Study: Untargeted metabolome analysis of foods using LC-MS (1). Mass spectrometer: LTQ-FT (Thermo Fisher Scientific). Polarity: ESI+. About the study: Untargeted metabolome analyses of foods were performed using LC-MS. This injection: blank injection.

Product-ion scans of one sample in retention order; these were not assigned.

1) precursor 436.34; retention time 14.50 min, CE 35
260.31,2%;279.13,3%;292.20,5%
390.89,100%;391.49,6%;395.96,6%
400.77,4%;405.39,7%

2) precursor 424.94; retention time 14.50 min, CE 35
277.05,58%;389.61,100%;406.31,79%
407.48,90%

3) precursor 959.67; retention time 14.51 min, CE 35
411.97,59%;457.45,77%;628.04,100%

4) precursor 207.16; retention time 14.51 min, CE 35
88.91,16%;111.02,3%;118.70,7%
133.03,18%;145.09,27%;151.08,100%
161.04,7%;189.16,13%

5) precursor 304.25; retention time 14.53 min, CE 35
107.05,9%;198.91,7%;199.73,9%
258.39,10%;271.82,8%;286.87,100%

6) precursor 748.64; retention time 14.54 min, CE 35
687.88,100%

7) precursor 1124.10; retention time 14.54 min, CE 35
533.38,53%;610.88,100%;1124.08,71%

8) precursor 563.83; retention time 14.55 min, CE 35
501.96,44%;527.81,100%;549.26,64%

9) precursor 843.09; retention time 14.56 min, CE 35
798.83,100%

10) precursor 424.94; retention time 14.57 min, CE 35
183.49,31%;253.87,100%;408.91,25%

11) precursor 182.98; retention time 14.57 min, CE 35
139.02,3%;141.83,100%

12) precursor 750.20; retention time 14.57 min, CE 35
706.04,100%

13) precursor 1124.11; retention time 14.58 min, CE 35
329.86,100%;876.61,72%;908.94,68%

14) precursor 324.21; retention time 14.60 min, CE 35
268.18,100%

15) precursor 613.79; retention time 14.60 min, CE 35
312.06,71%;546.84,100%

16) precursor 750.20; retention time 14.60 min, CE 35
728.22,100%;743.57,52%

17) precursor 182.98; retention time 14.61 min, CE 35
141.88,100%;159.67,3%

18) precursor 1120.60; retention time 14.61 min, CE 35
1059.64,100%

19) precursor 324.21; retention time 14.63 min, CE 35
212.12,3%;268.19,100%

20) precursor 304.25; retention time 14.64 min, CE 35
189.74,16%;199.26,18%;283.35,29%
286.56,100%;287.30,44%

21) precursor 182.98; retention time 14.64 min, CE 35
141.96,100%

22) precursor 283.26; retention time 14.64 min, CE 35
107.11,7%;121.03,9%;122.67,5%
135.12,14%;136.93,9%;143.25,11%
151.04,13%;169.16,7%;171.37,3%
177.09,9%;178.98,4%;205.20,7%
213.23,3%;224.50,6%;238.97,4%
241.12,5%;242.01,14%;242.98,3%
247.16,33%;253.14,3%;264.65,3%
265.28,100%

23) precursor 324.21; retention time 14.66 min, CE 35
212.09,3%;268.17,100%

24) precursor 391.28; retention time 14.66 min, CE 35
149.00,34%;168.17,39%;260.53,50%
278.73,66%;315.44,31%;338.09,100%
347.10,100%

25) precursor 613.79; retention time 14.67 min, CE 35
432.77,100%

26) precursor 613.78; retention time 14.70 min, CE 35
259.54,24%;473.44,100%;535.72,47%

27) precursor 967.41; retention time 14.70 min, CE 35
950.13,100%

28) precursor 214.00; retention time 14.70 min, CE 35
158.03,19%;172.84,100%;185.13,2%
196.02,8%

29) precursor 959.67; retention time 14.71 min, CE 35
913.65,100%

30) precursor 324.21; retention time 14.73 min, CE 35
268.11,19%;269.33,100%;309.09,4%
